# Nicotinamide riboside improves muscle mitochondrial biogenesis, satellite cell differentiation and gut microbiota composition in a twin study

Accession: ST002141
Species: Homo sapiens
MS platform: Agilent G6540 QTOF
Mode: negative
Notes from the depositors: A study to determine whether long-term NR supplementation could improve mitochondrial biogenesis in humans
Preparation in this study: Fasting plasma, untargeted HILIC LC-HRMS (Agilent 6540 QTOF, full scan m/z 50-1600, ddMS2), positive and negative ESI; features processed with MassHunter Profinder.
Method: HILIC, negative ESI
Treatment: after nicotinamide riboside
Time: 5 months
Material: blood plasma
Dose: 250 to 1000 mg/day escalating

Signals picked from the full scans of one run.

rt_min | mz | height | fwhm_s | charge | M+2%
9.38 | 276.992 | 1.2e3 | 12 | - | -
9.38 | 296.996 | 8.3e2 | 24 | - | -
9.38 | 487.004 | 8.1e2 | 4 | - | -
9.40 | 519.003 | 1.0e3 | 15 | - | -
9.40 | 432.996 | 9.6e2 | 9 | - | -
9.40 | 418.995 | 9.4e2 | 25 | - | -
9.40 | 582.995 | 8.2e2 | 26 | - | -
9.42 | 324.995 | 9.5e2 | 9 | - | -
9.42 | 370.997 | 8.5e2 | 20 | - | -
9.43 | 555.003 | 8.5e2 | 9 | - | -
9.43 | 388.996 | 8.3e2 | 10 | - | -
9.44 | 390.997 | 8.2e2 | 26 | - | -
9.45 | 472.995 | 8.3e2 | 7 | - | -
9.46 | 276.995 | 9.6e2 | 2 | - | -
9.47 | 456.996 | 1.0e3 | 10 | - | -
9.47 | 344.987 | 9.8e2 | 3 | - | -
9.47 | 294.989 | 9.1e2 | 3 | - | -
9.47 | 376.989 | 8.8e2 | 5 | - | -
9.47 | 483.003 | 8.4e2 | 4 | - | -
9.48 | 440.996 | 1.1e3 | 21 | - | -
9.50 | 524.999 | 9.9e2 | 7 | - | -
9.50 | 468.990 | 8.2e2 | 5 | - | -
9.50 | 388.988 | 8.1e2 | 5 | - | -
9.51 | 384.992 | 8.7e2 | 34 | - | -
9.51 | 500.997 | 8.1e2 | 27 | - | -
9.51 | 344.995 | 8.0e2 | 7 | - | -
9.53 | 540.996 | 9.5e2 | 37 | - | -
9.54 | 499.007 | 9.2e2 | 5 | - | -
9.55 | 378.999 | 9.5e2 | 12 | - | -
9.55 | 402.997 | 9.1e2 | 18 | - | -
9.55 | 523.000 | 8.9e2 | 4 | - | -
9.55 | 470.997 | 8.5e2 | 5 | - | -
9.55 | 535.005 | 8.4e2 | 4 | - | -
9.59 | 536.998 | 8.1e2 | 12 | - | -
9.60 | 332.997 | 9.6e2 | 28 | - | -
9.60 | 314.990 | 9.0e2 | 9 | - | -
9.60 | 440.993 | 8.4e2 | 8 | - | -
9.61 | 350.992 | 1.0e3 | 21 | - | -
9.62 | 408.992 | 9.2e2 | 22 | - | -
9.62 | 457.003 | 9.1e2 | 6 | - | -
9.62 | 316.985 | 8.4e2 | 5 | - | -
9.62 | 549.000 | 8.1e2 | 29 | - | -
9.62 | 519.001 | 8.0e2 | 10 | - | -
9.63 | 384.997 | 9.1e2 | 15 | - | -
9.65 | 717.003 | 8.3e2 | 40 | - | -
9.66 | 324.992 | 1.1e3 | 28 | - | -
9.69 | 418.995 | 8.2e2 | 6 | - | -
9.70 | 490.999 | 1.1e3 | 5 | - | -
9.70 | 341.002 | 9.2e2 | 5 | - | -
9.70 | 564.996 | 9.2e2 | 14 | - | -
9.70 | 344.992 | 8.5e2 | 5 | - | -
9.70 | 502.990 | 8.0e2 | 12 | - | -
9.71 | 244.988 | 1.2e3 | 13 | - | -
9.72 | 566.990 | 8.9e2 | 13 | - | -
9.72 | 420.994 | 8.8e2 | 10 | - | -
9.73 | 456.994 | 8.9e2 | 24 | - | -
9.73 | 533.001 | 8.2e2 | 10 | - | -
9.74 | 440.998 | 9.9e2 | 7 | - | -
9.74 | 560.998 | 8.6e2 | 4 | - | -
9.74 | 481.001 | 8.1e2 | 3 | - | -
9.75 | 473.001 | 9.6e2 | 4 | - | -
9.75 | 550.999 | 9.2e2 | 12 | - | -
9.75 | 318.988 | 9.1e2 | 15 | - | -
9.75 | 502.998 | 8.6e2 | 17 | - | -
9.76 | 376.990 | 8.7e2 | 13 | - | -
9.76 | 300.993 | 8.4e2 | 35 | - | -
9.76 | 482.996 | 8.0e2 | 21 | - | -
9.77 | 484.998 | 9.6e2 | 21 | - | -
9.77 | 294.987 | 9.3e2 | 7 | - | -
9.77 | 356.995 | 9.2e2 | 15 | - | -
9.77 | 392.996 | 8.2e2 | 4 | - | -
9.78 | 314.991 | 8.3e2 | 18 | - | -
9.79 | 554.997 | 9.3e2 | 22 | - | -
9.79 | 418.991 | 9.2e2 | 21 | - | -
9.81 | 651.006 | 8.6e2 | 7 | - | -
9.81 | 434.993 | 8.4e2 | 8 | - | -
9.83 | 506.996 | 8.1e2 | 12 | - | -
9.84 | 439.000 | 8.8e2 | 7 | - | -
9.85 | 326.990 | 1.1e3 | 30 | - | -
9.85 | 432.996 | 1.0e3 | 39 | - | -
9.85 | 230.988 | 9.8e2 | 17 | - | -
9.85 | 340.992 | 8.1e2 | 7 | - | -
9.86 | 350.992 | 9.0e2 | 7 | - | -
9.86 | 348.992 | 8.9e2 | 23 | - | -
9.86 | 475.003 | 8.2e2 | 9 | - | -
9.87 | 529.001 | 9.7e2 | 21 | - | -
9.87 | 391.000 | 9.1e2 | 42 | - | -
9.87 | 510.996 | 9.0e2 | 7 | - | -
9.88 | 366.997 | 8.1e2 | 15 | - | -
9.89 | 400.992 | 9.3e2 | 27 | - | -
9.89 | 256.986 | 9.0e2 | 45 | - | -
9.89 | 382.996 | 8.3e2 | 15 | - | -
9.91 | 584.997 | 9.6e2 | 24 | - | -
9.94 | 552.997 | 9.0e2 | 16 | - | -
9.95 | 324.991 | 1.0e3 | 15 | - | -
9.95 | 598.999 | 8.5e2 | 31 | - | -
9.96 | 562.997 | 9.0e2 | 12 | - | -
9.96 | 434.997 | 8.8e2 | 7 | - | -
9.97 | 356.992 | 1.3e3 | 12 | - | -
9.97 | 374.992 | 1.1e3 | 35 | - | -
